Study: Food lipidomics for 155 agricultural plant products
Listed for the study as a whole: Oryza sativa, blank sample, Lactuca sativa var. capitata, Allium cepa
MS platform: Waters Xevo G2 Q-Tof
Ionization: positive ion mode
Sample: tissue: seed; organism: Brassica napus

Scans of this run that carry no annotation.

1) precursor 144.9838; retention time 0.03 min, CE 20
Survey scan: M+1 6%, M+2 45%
```
[128.111,1.00]
```

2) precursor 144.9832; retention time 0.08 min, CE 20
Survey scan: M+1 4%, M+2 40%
```
[103.959,1.00]
```

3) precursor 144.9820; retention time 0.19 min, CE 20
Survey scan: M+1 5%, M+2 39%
```
[103.959,1.00]
```

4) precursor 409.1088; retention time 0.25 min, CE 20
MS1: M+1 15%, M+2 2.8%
```
[123.945,0.18],
[127.051,0.21],
[127.087,1.00],
[145.058,0.18],
[185.037,0.35],
[195.126,0.21],
[217.962,0.31],
[247.055,0.85],
[391.195,0.26],
[409.107,0.93]
```

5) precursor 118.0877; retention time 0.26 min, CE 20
```
[118.093,1.00]
```

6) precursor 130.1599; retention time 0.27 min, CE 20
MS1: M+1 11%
```
[130.157,1.00]
```

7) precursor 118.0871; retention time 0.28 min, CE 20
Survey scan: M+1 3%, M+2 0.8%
```
[118.089,1.00]
```

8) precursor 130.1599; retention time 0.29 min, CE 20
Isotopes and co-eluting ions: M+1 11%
```
[130.157,1.00]
```

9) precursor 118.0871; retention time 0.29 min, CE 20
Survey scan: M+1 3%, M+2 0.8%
```
[118.085,0.34],
[118.092,1.00]
```

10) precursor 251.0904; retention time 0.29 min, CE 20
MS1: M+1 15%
```
[119.047,0.60],
[133.106,0.38],
[147.042,0.66],
[147.052,0.41],
[162.027,0.80],
[164.051,0.42],
[175.028,0.99],
[175.036,1.00],
[175.049,0.36],
[251.088,0.67]
```

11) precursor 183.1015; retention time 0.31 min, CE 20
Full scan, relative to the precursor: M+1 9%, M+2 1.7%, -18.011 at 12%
```
[105.077,0.45],
[113.052,0.52],
[125.057,1.00]
```

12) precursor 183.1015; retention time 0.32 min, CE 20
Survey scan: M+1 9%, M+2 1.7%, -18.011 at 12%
```
[118.068,0.26],
[119.089,0.50],
[123.087,1.00],
[128.052,0.76],
[130.070,0.26],
[151.052,0.26]
```

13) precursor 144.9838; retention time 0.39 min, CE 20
```
[103.956,0.79],
[103.964,0.69],
[105.959,0.62],
[131.642,1.00]
```

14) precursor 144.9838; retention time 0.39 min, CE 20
```
[103.960,1.00],
[105.955,0.47],
[117.059,0.71],
[118.072,0.47],
[132.048,0.53]
```

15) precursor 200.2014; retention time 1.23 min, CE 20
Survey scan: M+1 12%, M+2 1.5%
```
[103.948,1.00],
[119.089,0.76],
[146.973,0.46],
[161.099,0.46]
```

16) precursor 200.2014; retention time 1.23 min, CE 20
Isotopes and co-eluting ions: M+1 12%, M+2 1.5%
```
[102.084,1.00],
[102.092,1.00]
```

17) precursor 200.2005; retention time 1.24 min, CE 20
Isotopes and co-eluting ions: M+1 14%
```
[102.093,0.78],
[116.110,1.00]
```

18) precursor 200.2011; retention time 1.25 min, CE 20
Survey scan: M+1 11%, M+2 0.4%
```
[114.256,0.38],
[149.027,0.45],
[154.354,0.36],
[181.172,1.00]
```

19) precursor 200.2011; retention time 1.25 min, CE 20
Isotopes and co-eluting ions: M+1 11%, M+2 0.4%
```
[102.094,0.80],
[116.109,1.00],
[200.204,0.71]
```

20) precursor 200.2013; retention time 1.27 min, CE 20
```
[102.087,0.47],
[103.087,0.57],
[200.202,1.00]
```

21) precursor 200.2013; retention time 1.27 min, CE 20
```
[137.136,1.00],
[147.107,0.43]
```

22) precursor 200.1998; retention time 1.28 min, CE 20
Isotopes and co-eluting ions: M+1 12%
```
[102.090,1.00],
[111.084,0.47],
[116.105,0.47]
```

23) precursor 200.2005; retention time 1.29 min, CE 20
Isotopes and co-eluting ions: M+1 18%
```
[107.086,0.34],
[149.017,0.98],
[200.198,1.00]
```

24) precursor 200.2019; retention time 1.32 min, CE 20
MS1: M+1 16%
```
[102.091,1.00],
[104.024,0.34],
[114.091,0.38],
[133.005,0.62]
```

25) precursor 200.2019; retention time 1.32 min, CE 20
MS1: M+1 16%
```
[104.102,0.32],
[111.008,1.00],
[135.084,0.38],
[145.104,0.46],
[149.030,0.31]
```

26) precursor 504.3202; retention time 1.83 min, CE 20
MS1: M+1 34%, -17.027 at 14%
```
[263.041,0.45],
[264.042,0.16],
[319.107,0.49],
[375.169,1.00],
[376.137,0.18],
[376.166,0.18],
[376.181,0.15],
[431.237,0.30],
[432.246,0.13],
[487.268,0.18]
```

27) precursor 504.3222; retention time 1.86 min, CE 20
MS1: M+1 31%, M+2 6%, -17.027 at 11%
```
[263.049,0.86],
[319.108,0.63],
[369.246,0.08],
[375.158,0.39],
[375.178,1.00],
[376.173,0.25],
[431.226,0.33],
[432.249,0.15],
[487.276,0.16],
[487.302,0.23]
```

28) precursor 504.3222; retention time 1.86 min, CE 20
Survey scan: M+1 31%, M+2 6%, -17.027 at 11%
```
[263.045,0.51],
[319.105,0.36],
[319.119,0.11],
[320.099,0.14],
[375.171,1.00],
[376.163,0.13],
[376.183,0.08],
[431.230,0.50],
[432.226,0.11],
[487.290,0.10]
```

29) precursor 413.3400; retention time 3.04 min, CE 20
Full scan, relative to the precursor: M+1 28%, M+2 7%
```
[107.087,0.10],
[109.097,0.11],
[125.136,0.07],
[135.119,0.07],
[135.173,0.09],
[161.106,0.08],
[171.115,0.14],
[197.135,0.16],
[199.149,0.06],
[413.338,1.00]
```

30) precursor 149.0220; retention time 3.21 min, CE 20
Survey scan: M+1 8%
```
[107.073,1.00]
```

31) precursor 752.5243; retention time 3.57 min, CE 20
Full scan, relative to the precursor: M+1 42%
```
[184.073,1.00],
[184.166,0.06],
[185.073,0.07],
[752.519,0.14]
```

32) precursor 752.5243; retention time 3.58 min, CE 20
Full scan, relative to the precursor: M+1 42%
```
[184.010,0.04],
[184.017,0.02],
[184.074,1.00],
[185.071,0.01],
[185.083,0.04],
[186.238,0.03],
[559.224,0.01],
[610.468,0.01]
```

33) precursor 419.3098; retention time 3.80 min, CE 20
```
[111.048,0.09],
[121.031,0.19],
[147.125,0.07],
[148.981,0.06],
[149.015,0.29],
[149.025,1.00],
[150.025,0.14],
[150.038,0.05],
[184.071,0.07],
[202.114,0.31]
```

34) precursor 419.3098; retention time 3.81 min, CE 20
```
[129.064,0.05],
[149.021,0.69],
[149.031,1.00],
[150.032,0.12],
[161.175,0.07],
[167.032,0.11],
[259.986,0.05],
[402.217,0.06]
```

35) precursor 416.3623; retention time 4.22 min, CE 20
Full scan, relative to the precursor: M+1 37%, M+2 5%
```
[149.019,0.13],
[150.067,0.05],
[150.077,0.06],
[151.074,1.00],
[152.074,0.06],
[152.083,0.05],
[177.096,0.07],
[191.092,0.06],
[191.111,0.12],
[416.367,0.10]
```

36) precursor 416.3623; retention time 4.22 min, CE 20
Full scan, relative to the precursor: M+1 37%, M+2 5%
```
[122.074,0.05],
[123.081,0.06],
[149.022,0.21],
[150.066,0.17],
[151.075,1.00],
[152.083,0.42],
[176.079,0.06],
[191.105,0.31],
[191.116,0.08],
[416.367,0.31]
```

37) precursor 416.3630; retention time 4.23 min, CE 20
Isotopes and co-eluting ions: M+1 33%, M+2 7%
```
[121.067,0.07],
[137.057,0.05],
[145.089,0.12],
[149.022,0.19],
[150.069,0.12],
[151.075,1.00],
[152.080,0.24],
[191.104,0.28],
[192.102,0.13],
[249.177,0.05]
```

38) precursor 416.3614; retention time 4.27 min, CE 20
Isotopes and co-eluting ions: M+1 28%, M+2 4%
```
[141.954,0.09],
[149.018,0.21],
[149.030,0.05],
[150.067,0.51],
[151.076,1.00],
[152.079,0.36],
[176.085,0.05],
[191.107,0.24],
[332.249,0.05],
[416.363,0.43]
```

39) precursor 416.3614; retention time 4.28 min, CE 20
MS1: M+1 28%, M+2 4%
```
[108.056,0.05],
[145.106,0.08],
[149.024,0.55],
[150.069,0.22],
[151.078,1.00],
[152.081,0.09],
[177.091,0.07],
[191.105,0.11],
[401.232,0.06],
[416.362,0.64]
```

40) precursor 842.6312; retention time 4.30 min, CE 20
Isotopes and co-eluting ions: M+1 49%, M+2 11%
```
[183.995,0.04],
[184.074,1.00],
[185.077,0.07],
[185.087,0.03],
[784.554,0.12],
[784.586,0.47],
[785.566,0.17],
[785.609,0.12],
[786.604,0.02],
[787.591,0.02]
```

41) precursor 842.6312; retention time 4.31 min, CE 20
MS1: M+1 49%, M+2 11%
```
[184.045,0.02],
[184.072,1.00],
[185.080,0.09],
[575.493,0.03],
[784.422,0.26],
[784.568,0.50],
[784.616,0.17],
[785.577,0.26],
[787.583,0.20],
[823.494,0.02]
```

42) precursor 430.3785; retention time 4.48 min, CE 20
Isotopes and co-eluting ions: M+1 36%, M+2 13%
```
[136.090,0.11],
[137.104,0.10],
[164.080,0.20],
[164.090,0.23],
[165.086,0.35],
[165.093,1.00],
[166.082,0.19],
[166.093,0.06],
[205.123,0.07],
[430.381,0.36]
```

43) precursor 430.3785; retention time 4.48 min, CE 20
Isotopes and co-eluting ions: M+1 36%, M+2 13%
```
[136.096,0.06],
[137.100,0.05],
[149.094,0.06],
[163.118,0.04],
[164.087,0.30],
[165.092,1.00],
[166.080,0.04],
[166.096,0.08],
[187.109,0.04],
[205.122,0.05]
```

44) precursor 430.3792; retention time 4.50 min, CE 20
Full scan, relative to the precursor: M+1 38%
```
[132.085,0.04],
[136.089,0.06],
[137.098,0.07],
[163.112,0.04],
[164.082,0.19],
[164.094,0.10],
[165.092,1.00],
[166.092,0.07],
[205.123,0.09],
[430.384,0.29]
```

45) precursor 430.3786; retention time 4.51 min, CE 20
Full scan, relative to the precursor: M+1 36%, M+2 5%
```
[133.091,0.27],
[137.066,0.04],
[137.095,0.09],
[150.096,0.04],
[164.076,0.16],
[164.086,0.26],
[164.093,0.11],
[165.092,1.00],
[166.100,0.05],
[205.121,0.09]
```

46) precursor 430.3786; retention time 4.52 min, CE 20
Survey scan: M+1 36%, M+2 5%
```
[121.069,0.07],
[149.066,0.08],
[163.076,0.08],
[163.110,0.05],
[164.085,0.19],
[165.096,1.00],
[166.093,0.07],
[191.105,0.06],
[205.110,0.14],
[205.122,0.07]
```

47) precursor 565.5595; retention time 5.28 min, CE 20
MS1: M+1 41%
```
[281.297,0.17],
[282.279,1.00],
[283.279,0.14],
[299.295,0.04],
[299.307,0.05],
[300.316,0.04],
[309.326,0.23],
[310.307,0.82],
[311.314,0.24],
[327.338,0.17]
```

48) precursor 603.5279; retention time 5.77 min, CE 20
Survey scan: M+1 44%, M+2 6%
```
[109.104,0.34],
[111.124,0.23],
[121.091,0.20],
[121.101,0.46],
[123.120,0.26],
[129.089,0.34],
[135.118,0.34],
[265.239,0.21],
[265.260,1.00],
[285.070,0.24]
```

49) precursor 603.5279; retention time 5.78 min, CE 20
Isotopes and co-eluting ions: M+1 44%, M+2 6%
```
[107.082,0.09],
[109.106,0.95],
[135.114,0.12],
[159.115,0.07],
[165.174,0.08],
[265.252,0.14],
[484.998,0.09],
[508.759,0.10],
[567.507,0.07],
[603.530,1.00]
```

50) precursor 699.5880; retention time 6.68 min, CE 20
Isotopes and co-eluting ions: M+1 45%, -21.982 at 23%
```
[171.977,0.02],
[251.210,0.01],
[286.815,0.01],
[323.301,0.01],
[340.285,0.03],
[361.267,0.09],
[398.355,0.10],
[530.612,0.01],
[663.618,0.02],
[699.597,1.00]
```

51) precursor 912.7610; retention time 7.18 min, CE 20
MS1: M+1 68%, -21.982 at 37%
```
[587.453,0.45],
[601.521,1.00],
[601.541,0.34],
[602.525,0.47],
[613.469,0.45],
[614.487,0.33],
[615.479,0.36],
[616.489,0.28],
[877.721,0.29],
[878.762,0.42]
```

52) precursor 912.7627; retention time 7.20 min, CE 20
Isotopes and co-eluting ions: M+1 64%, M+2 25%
```
[259.214,0.30],
[277.214,0.28],
[597.497,0.30],
[601.506,1.00],
[602.507,0.84],
[602.539,0.32],
[613.482,0.72],
[614.500,0.20],
[615.487,0.67],
[912.761,0.21]
```

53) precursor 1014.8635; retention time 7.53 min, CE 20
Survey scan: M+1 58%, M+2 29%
```
[275.199,0.66],
[641.469,0.37],
[641.507,1.00],
[642.505,0.43],
[669.539,0.77],
[670.522,0.44],
[687.616,0.67],
[688.634,0.32],
[962.804,0.33],
[979.812,0.55]
```

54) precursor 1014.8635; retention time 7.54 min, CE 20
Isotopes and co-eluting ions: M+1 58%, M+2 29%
```
[275.200,0.48],
[641.514,1.00],
[642.502,0.27],
[669.551,0.39],
[670.535,0.35],
[688.634,0.16],
[898.753,0.17],
[979.810,0.19],
[980.848,0.16],
[1014.850,0.23]
```

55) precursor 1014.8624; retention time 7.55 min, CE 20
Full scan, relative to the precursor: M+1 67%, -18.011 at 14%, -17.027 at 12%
```
[275.204,0.55],
[641.480,0.35],
[641.514,0.97],
[642.516,0.47],
[669.531,1.00],
[669.564,0.34],
[687.626,0.90],
[688.624,0.38],
[961.801,0.50],
[1014.854,0.34]
```

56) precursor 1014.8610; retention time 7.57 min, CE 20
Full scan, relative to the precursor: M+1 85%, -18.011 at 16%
```
[205.146,0.45],
[257.193,0.31],
[275.194,0.54],
[641.510,1.00],
[641.538,0.28],
[642.513,0.45],
[669.540,0.78],
[670.543,0.77],
[687.595,0.27],
[687.632,0.46]
```

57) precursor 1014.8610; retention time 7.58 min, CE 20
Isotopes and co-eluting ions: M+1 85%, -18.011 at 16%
```
[275.200,0.37],
[641.501,0.55],
[641.532,0.36],
[642.508,0.35],
[669.535,1.00],
[687.623,0.76],
[688.629,0.43],
[857.775,0.45],
[980.848,0.34],
[1014.847,0.46]
```

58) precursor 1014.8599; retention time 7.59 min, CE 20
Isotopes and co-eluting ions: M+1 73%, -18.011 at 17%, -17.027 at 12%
```
[257.186,0.23],
[275.201,0.79],
[641.518,1.00],
[642.508,0.46],
[669.542,0.89],
[670.543,0.49],
[687.622,0.68],
[688.615,0.38],
[962.840,0.27],
[979.837,0.54]
```

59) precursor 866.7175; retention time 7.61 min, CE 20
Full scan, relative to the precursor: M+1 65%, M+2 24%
```
[121.096,0.25],
[125.091,0.29],
[159.128,0.26],
[243.211,0.21],
[567.430,0.28],
[571.468,1.00],
[572.434,0.40],
[599.504,0.90],
[600.517,0.24],
[866.716,0.80]
```

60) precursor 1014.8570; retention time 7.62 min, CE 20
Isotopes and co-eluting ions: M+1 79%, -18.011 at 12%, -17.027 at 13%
```
[109.091,1.00],
[217.145,0.54],
[243.164,0.76],
[275.201,0.82],
[641.514,0.61],
[669.554,0.65],
[687.597,0.58],
[687.661,0.51],
[688.632,0.80],
[962.818,0.54]
```

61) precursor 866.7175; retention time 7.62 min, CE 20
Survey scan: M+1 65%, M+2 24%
```
[121.101,0.33],
[339.273,0.30],
[567.452,0.39],
[569.451,0.58],
[570.449,0.36],
[571.459,1.00],
[572.489,0.24],
[599.479,0.62],
[849.707,0.25],
[866.710,0.62]
```

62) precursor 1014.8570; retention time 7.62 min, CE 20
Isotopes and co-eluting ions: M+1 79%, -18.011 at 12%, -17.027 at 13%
```
[275.201,0.36],
[424.357,0.31],
[641.505,0.89],
[642.517,0.28],
[643.494,0.35],
[669.534,1.00],
[670.540,0.47],
[687.628,0.53],
[688.622,0.36],
[962.825,0.36]
```

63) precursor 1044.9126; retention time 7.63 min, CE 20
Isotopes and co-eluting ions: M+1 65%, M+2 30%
```
[336.246,0.28],
[655.560,0.99],
[656.556,0.43],
[656.597,0.17],
[658.599,0.17],
[671.556,1.00],
[672.564,0.19],
[731.646,0.43],
[732.649,0.21],
[991.856,0.31]
```

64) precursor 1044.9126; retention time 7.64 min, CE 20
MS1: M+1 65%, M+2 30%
```
[655.528,0.17],
[655.567,1.00],
[656.569,0.31],
[657.560,0.14],
[671.520,0.22],
[671.558,0.67],
[672.561,0.40],
[731.632,0.14],
[991.864,0.19],
[992.881,0.12]
```

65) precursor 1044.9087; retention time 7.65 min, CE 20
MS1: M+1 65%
```
[395.345,0.23],
[655.561,0.93],
[656.554,0.43],
[656.581,0.24],
[671.555,1.00],
[672.568,0.46],
[731.649,0.38],
[732.654,0.20],
[735.651,0.16],
[991.874,0.23]
```

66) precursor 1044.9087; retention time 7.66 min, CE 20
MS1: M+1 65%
```
[655.565,1.00],
[656.564,0.26],
[671.556,0.75],
[672.540,0.16],
[672.576,0.61],
[713.633,0.13],
[731.649,0.34],
[732.662,0.20],
[868.726,0.14],
[991.869,0.17]
```

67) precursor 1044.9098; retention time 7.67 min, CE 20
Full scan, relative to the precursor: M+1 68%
```
[655.568,0.83],
[656.566,0.42],
[671.557,1.00],
[672.553,0.34],
[672.577,0.14],
[673.564,0.17],
[713.630,0.17],
[731.646,0.35],
[991.899,0.15],
[992.867,0.14]
```

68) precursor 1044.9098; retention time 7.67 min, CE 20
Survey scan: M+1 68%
```
[655.544,0.34],
[655.566,1.00],
[656.561,0.37],
[671.553,0.94],
[672.564,0.42],
[731.607,0.20],
[731.672,0.34],
[732.653,0.15],
[991.865,0.21],
[992.860,0.22]
```

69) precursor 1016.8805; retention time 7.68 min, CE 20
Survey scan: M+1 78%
```
[277.211,0.46],
[643.527,1.00],
[644.510,0.43],
[671.557,0.94],
[672.580,0.38],
[687.629,0.71],
[688.626,0.41],
[703.625,0.41],
[981.827,0.70],
[982.842,0.43]
```

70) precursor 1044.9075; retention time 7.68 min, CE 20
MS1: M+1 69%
```
[653.555,0.21],
[655.539,0.48],
[655.575,0.66],
[656.561,0.54],
[671.526,0.30],
[671.553,1.00],
[672.551,0.41],
[731.635,0.40],
[991.848,0.28],
[992.855,0.16]
```

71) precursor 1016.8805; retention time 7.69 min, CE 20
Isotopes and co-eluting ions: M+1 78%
```
[277.215,0.34],
[547.432,0.38],
[643.527,1.00],
[671.552,0.83],
[672.564,0.43],
[687.616,0.53],
[688.624,0.51],
[857.731,0.31],
[981.827,0.30],
[1016.871,0.35]
```

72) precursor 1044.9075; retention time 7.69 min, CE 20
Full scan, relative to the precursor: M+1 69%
```
[545.424,0.15],
[655.560,1.00],
[656.557,0.48],
[671.539,0.71],
[671.561,0.67],
[672.555,0.63],
[731.656,0.39],
[991.837,0.23],
[991.884,0.17],
[1009.876,0.16]
```

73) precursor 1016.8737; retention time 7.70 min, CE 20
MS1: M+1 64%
```
[277.216,0.25],
[519.398,0.38],
[643.524,1.00],
[644.528,0.42],
[671.532,0.24],
[671.558,0.67],
[672.559,0.62],
[687.622,0.42],
[981.844,0.31],
[982.842,0.20]
```

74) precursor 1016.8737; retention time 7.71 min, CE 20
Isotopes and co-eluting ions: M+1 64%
```
[277.215,0.52],
[643.524,1.00],
[644.519,0.33],
[671.554,0.97],
[672.557,0.36],
[687.601,0.38],
[687.630,0.26],
[857.708,0.45],
[981.832,0.54],
[1016.884,0.27]
```

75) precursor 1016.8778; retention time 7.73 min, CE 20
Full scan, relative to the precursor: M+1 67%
```
[643.508,0.42],
[643.538,0.56],
[644.523,0.59],
[671.554,0.94],
[672.564,0.40],
[687.609,0.30],
[688.615,0.29],
[857.720,0.33],
[981.841,1.00],
[1016.892,0.39]
```

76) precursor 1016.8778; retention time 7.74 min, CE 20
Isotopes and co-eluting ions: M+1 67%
```
[277.219,0.25],
[643.539,0.36],
[644.522,0.50],
[671.554,1.00],
[688.624,0.38],
[857.719,0.21],
[963.865,0.36],
[979.725,0.37],
[981.839,0.85],
[982.861,0.32]
```

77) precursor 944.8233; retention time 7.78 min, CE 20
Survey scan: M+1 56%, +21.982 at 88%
```
[259.204,1.00],
[571.465,0.22],
[627.526,0.25],
[633.565,0.22],
[633.593,0.23],
[634.576,0.26],
[653.551,0.46],
[909.789,0.87],
[910.768,0.26],
[911.795,0.32]
```

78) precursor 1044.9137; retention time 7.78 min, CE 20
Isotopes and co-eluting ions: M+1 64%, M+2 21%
```
[655.563,1.00],
[656.553,0.28],
[669.549,0.20],
[671.559,0.88],
[672.554,0.43],
[731.642,0.37],
[732.639,0.29],
[884.761,0.49],
[992.855,0.14],
[1010.872,0.20]
```

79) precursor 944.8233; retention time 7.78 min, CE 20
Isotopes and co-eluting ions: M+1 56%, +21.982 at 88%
```
[259.207,1.00],
[573.486,0.27],
[629.553,0.30],
[633.588,0.59],
[653.547,0.31],
[909.755,0.64],
[909.796,0.76],
[910.765,0.36],
[910.804,0.33],
[911.805,0.34]
```

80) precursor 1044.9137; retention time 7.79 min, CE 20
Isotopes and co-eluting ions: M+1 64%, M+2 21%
```
[655.562,1.00],
[656.567,0.36],
[657.583,0.13],
[671.555,0.97],
[672.542,0.15],
[672.572,0.25],
[715.657,0.15],
[731.650,0.35],
[732.644,0.15],
[1009.845,0.32]
```

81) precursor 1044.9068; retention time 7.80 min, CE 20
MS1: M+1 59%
```
[191.139,0.23],
[655.560,1.00],
[656.554,0.24],
[669.540,0.36],
[671.541,0.98],
[671.583,0.43],
[672.562,0.34],
[713.640,0.19],
[731.653,0.33],
[1009.869,0.24]
```

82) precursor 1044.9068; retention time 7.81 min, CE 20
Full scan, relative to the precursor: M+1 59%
```
[655.557,0.60],
[656.575,0.43],
[659.598,0.28],
[669.550,0.30],
[670.540,0.29],
[671.536,1.00],
[671.580,0.35],
[672.563,0.78],
[991.845,0.25],
[1009.889,0.29]
```

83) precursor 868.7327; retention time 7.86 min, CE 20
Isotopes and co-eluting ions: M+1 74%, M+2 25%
```
[569.453,0.33],
[571.453,0.46],
[571.477,0.61],
[573.483,1.00],
[574.488,0.50],
[597.490,0.44],
[599.507,0.26],
[851.708,0.24],
[852.701,0.25],
[868.730,0.67]
```

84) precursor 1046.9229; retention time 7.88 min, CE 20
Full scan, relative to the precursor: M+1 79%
```
[657.582,1.00],
[657.607,0.34],
[658.581,0.56],
[673.572,0.94],
[674.576,0.40],
[731.656,0.31],
[732.643,0.21],
[993.883,0.21],
[994.892,0.15],
[1011.915,0.16]
```

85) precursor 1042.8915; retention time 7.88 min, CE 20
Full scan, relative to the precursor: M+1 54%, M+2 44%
```
[275.197,0.67],
[669.536,1.00],
[670.554,0.69],
[715.641,0.19],
[715.671,0.27],
[716.655,0.24],
[989.836,0.19],
[1007.860,0.42],
[1008.853,0.26],
[1042.897,0.26]
```

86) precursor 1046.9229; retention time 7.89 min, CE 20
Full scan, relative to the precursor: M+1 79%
```
[655.573,0.13],
[657.579,1.00],
[658.582,0.58],
[673.572,0.89],
[674.574,0.45],
[731.671,0.14],
[732.654,0.18],
[993.881,0.16],
[994.878,0.19],
[995.850,0.13]
```

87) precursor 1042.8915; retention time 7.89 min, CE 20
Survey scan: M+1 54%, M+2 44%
```
[275.199,0.28],
[669.541,1.00],
[670.533,0.28],
[670.561,0.19],
[715.649,0.21],
[715.675,0.18],
[716.653,0.16],
[989.838,0.14],
[1008.851,0.20],
[1042.901,0.15]
```

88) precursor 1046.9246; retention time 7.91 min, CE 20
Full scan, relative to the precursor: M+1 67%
```
[394.322,0.15],
[655.562,0.13],
[657.576,1.00],
[658.583,0.47],
[673.572,0.87],
[674.580,0.41],
[731.635,0.17],
[731.675,0.15],
[993.879,0.28],
[1011.893,0.14]
```

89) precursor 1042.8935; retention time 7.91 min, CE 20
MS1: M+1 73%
```
[275.199,0.35],
[669.538,1.00],
[670.540,0.61],
[715.633,0.17],
[715.659,0.51],
[716.662,0.12],
[990.861,0.12],
[1007.853,0.27],
[1008.853,0.18],
[1042.889,0.15]
```

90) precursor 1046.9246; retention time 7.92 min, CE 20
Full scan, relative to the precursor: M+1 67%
```
[655.574,0.16],
[657.580,0.95],
[658.595,0.49],
[671.557,0.41],
[672.547,0.17],
[673.578,1.00],
[674.572,0.57],
[731.659,0.23],
[732.647,0.21],
[1011.904,0.19]
```

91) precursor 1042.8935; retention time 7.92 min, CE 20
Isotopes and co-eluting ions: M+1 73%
```
[171.110,0.09],
[275.199,0.36],
[669.539,1.00],
[670.547,0.49],
[671.552,0.12],
[715.654,0.48],
[716.666,0.18],
[1007.850,0.23],
[1008.857,0.09],
[1042.895,0.22]
```

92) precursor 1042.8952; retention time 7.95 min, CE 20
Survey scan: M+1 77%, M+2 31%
```
[275.199,0.32],
[669.545,1.00],
[670.545,0.40],
[671.550,0.16],
[715.657,0.28],
[716.658,0.18],
[989.839,0.16],
[1007.859,0.18],
[1008.861,0.16],
[1042.893,0.20]
```

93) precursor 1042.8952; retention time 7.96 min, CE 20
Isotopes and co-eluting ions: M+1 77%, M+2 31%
```
[275.197,0.25],
[275.207,0.12],
[669.541,1.00],
[670.540,0.39],
[715.661,0.24],
[716.669,0.08],
[989.843,0.15],
[990.859,0.08],
[1008.866,0.12],
[1042.883,0.16]
```

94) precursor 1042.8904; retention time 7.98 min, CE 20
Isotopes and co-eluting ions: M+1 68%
```
[275.200,0.29],
[669.540,1.00],
[670.545,0.42],
[671.556,0.14],
[715.646,0.37],
[716.660,0.28],
[989.864,0.15],
[990.858,0.15],
[1007.847,0.17],
[1008.849,0.20]
```

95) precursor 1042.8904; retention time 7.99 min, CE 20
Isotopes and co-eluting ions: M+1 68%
```
[275.201,0.23],
[420.950,0.20],
[669.534,1.00],
[669.557,0.42],
[670.531,0.40],
[670.569,0.21],
[715.647,0.47],
[715.675,0.21],
[716.663,0.29],
[989.855,0.34]
```

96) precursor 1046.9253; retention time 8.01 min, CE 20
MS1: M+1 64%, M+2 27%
```
[411.338,0.15],
[657.577,0.79],
[658.564,0.31],
[658.597,0.55],
[673.571,1.00],
[674.572,0.45],
[731.662,0.25],
[886.754,0.17],
[1011.883,0.25],
[1012.895,0.13]
```

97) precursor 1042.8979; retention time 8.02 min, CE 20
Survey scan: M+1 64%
```
[257.182,0.31],
[275.197,0.20],
[669.545,1.00],
[670.541,0.42],
[671.542,0.16],
[671.569,0.30],
[715.650,0.30],
[715.684,0.24],
[716.670,0.17],
[990.864,0.19]
```

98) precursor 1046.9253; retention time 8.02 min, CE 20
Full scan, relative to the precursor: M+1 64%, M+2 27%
```
[547.352,0.24],
[657.575,1.00],
[658.574,0.41],
[671.552,0.42],
[672.558,0.36],
[673.570,0.69],
[673.595,0.50],
[674.582,0.48],
[731.665,0.24],
[1011.882,0.24]
```

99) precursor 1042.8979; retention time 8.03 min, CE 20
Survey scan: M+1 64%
```
[276.216,0.25],
[547.435,0.29],
[547.461,0.23],
[669.552,0.37],
[671.549,1.00],
[671.571,0.52],
[715.650,0.45],
[885.720,0.30],
[899.776,0.19],
[1009.852,0.28]
```

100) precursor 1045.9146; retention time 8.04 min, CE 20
```
[277.212,0.28],
[657.568,0.37],
[658.579,0.33],
[671.519,0.28],
[671.556,1.00],
[672.559,0.58],
[673.572,0.84],
[715.645,0.30],
[716.662,0.34],
[731.653,0.26]
```

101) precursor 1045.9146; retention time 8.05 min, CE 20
```
[277.214,0.19],
[547.436,0.22],
[657.571,0.23],
[657.596,0.19],
[671.557,1.00],
[672.564,0.39],
[673.571,0.46],
[715.656,0.37],
[716.665,0.17],
[1009.875,0.28]
```

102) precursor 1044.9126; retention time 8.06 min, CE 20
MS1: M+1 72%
```
[277.217,0.26],
[547.434,0.12],
[671.553,1.00],
[672.559,0.37],
[715.658,0.22],
[716.659,0.13],
[885.759,0.14],
[1009.890,0.12],
[1010.884,0.12],
[1044.913,0.14]
```

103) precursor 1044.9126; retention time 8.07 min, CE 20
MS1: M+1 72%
```
[277.214,0.14],
[547.430,0.15],
[671.559,1.00],
[672.562,0.48],
[715.653,0.28],
[716.656,0.12],
[885.740,0.18],
[1009.873,0.26],
[1010.869,0.19],
[1044.912,0.23]
```

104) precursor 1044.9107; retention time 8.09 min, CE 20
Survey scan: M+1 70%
```
[547.432,0.29],
[671.556,1.00],
[672.560,0.51],
[673.539,0.14],
[715.655,0.33],
[716.657,0.16],
[885.744,0.13],
[1009.870,0.17],
[1010.887,0.15],
[1044.915,0.19]
```

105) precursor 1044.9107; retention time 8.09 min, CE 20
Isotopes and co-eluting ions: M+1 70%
```
[277.207,0.19],
[547.437,0.16],
[671.554,1.00],
[672.559,0.48],
[715.656,0.25],
[716.645,0.21],
[885.758,0.25],
[886.755,0.17],
[1010.879,0.21],
[1044.916,0.19]
```

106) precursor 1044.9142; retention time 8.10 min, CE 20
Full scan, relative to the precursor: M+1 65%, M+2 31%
```
[277.221,0.15],
[547.451,0.13],
[671.558,1.00],
[672.555,0.56],
[715.658,0.19],
[716.657,0.16],
[885.741,0.21],
[1009.870,0.19],
[1010.877,0.12],
[1044.907,0.16]
```

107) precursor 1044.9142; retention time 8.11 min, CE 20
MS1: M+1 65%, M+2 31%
```
[277.218,0.17],
[573.477,0.14],
[671.553,1.00],
[672.559,0.57],
[715.650,0.22],
[715.674,0.12],
[716.654,0.23],
[886.743,0.17],
[1009.864,0.17],
[1044.902,0.33]
```

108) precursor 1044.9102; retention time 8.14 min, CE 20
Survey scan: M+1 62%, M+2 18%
```
[509.463,0.18],
[547.437,0.18],
[671.565,1.00],
[672.561,0.61],
[715.656,0.27],
[885.767,0.16],
[987.866,0.21],
[1009.891,0.35],
[1010.880,0.25],
[1044.895,0.48]
```

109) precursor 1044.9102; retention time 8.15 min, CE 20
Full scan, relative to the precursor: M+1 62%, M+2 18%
```
[277.211,0.26],
[657.578,0.63],
[671.554,1.00],
[672.588,0.31],
[673.554,0.16],
[687.645,0.30],
[689.580,0.38],
[715.672,0.16],
[716.677,0.35],
[1009.865,0.28]
```

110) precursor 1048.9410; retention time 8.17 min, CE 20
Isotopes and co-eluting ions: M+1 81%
```
[390.326,0.15],
[659.591,0.91],
[659.621,0.29],
[660.597,0.65],
[672.573,0.17],
[675.585,1.00],
[676.591,0.42],
[713.635,0.17],
[731.657,0.41],
[732.651,0.21]
```

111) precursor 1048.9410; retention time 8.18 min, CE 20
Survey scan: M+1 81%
```
[659.592,1.00],
[660.592,0.41],
[675.591,0.74],
[676.595,0.32],
[696.611,0.12],
[731.649,0.16],
[731.679,0.11],
[732.594,0.15],
[732.662,0.13],
[995.893,0.22]
```

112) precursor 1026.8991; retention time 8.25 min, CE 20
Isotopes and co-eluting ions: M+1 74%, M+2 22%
```
[653.549,0.64],
[654.556,0.24],
[655.555,0.33],
[655.584,0.13],
[713.640,0.18],
[714.661,0.09],
[715.663,0.10],
[991.863,1.00],
[992.860,0.95],
[993.866,0.30]
```

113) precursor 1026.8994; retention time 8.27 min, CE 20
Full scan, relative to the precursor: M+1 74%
```
[653.543,0.52],
[654.554,0.28],
[655.560,0.25],
[656.568,0.15],
[713.648,0.20],
[714.653,0.09],
[715.650,0.07],
[991.863,1.00],
[992.861,0.91],
[993.866,0.33]
```

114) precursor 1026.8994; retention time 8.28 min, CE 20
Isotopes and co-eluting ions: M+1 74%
```
[653.543,0.59],
[654.552,0.28],
[655.557,0.27],
[656.575,0.12],
[657.575,0.17],
[713.653,0.11],
[991.864,1.00],
[992.869,0.60],
[993.815,0.11],
[993.884,0.24]
```

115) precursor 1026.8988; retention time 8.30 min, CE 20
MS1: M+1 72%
```
[161.130,0.12],
[653.544,0.42],
[654.544,0.20],
[655.569,0.17],
[657.573,0.17],
[713.638,0.09],
[714.634,0.12],
[991.852,1.00],
[992.857,0.75],
[993.872,0.17]
```

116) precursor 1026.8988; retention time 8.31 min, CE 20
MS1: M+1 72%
```
[653.556,0.43],
[654.546,0.31],
[655.578,0.16],
[657.575,0.15],
[713.632,0.20],
[713.666,0.17],
[991.854,1.00],
[991.913,0.24],
[992.863,0.98],
[993.872,0.20]
```

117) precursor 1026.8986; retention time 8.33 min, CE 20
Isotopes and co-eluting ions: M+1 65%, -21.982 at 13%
```
[653.546,0.71],
[654.553,0.26],
[657.564,0.21],
[657.599,0.15],
[658.574,0.24],
[991.855,1.00],
[991.895,0.31],
[992.852,0.32],
[992.892,0.51],
[993.865,0.32]
```

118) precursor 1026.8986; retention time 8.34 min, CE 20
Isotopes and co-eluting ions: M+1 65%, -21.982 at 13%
```
[107.081,0.19],
[653.540,0.31],
[654.547,0.17],
[657.587,0.14],
[711.620,0.19],
[991.849,1.00],
[991.891,0.41],
[992.853,0.59],
[992.893,0.30],
[993.867,0.33]
```
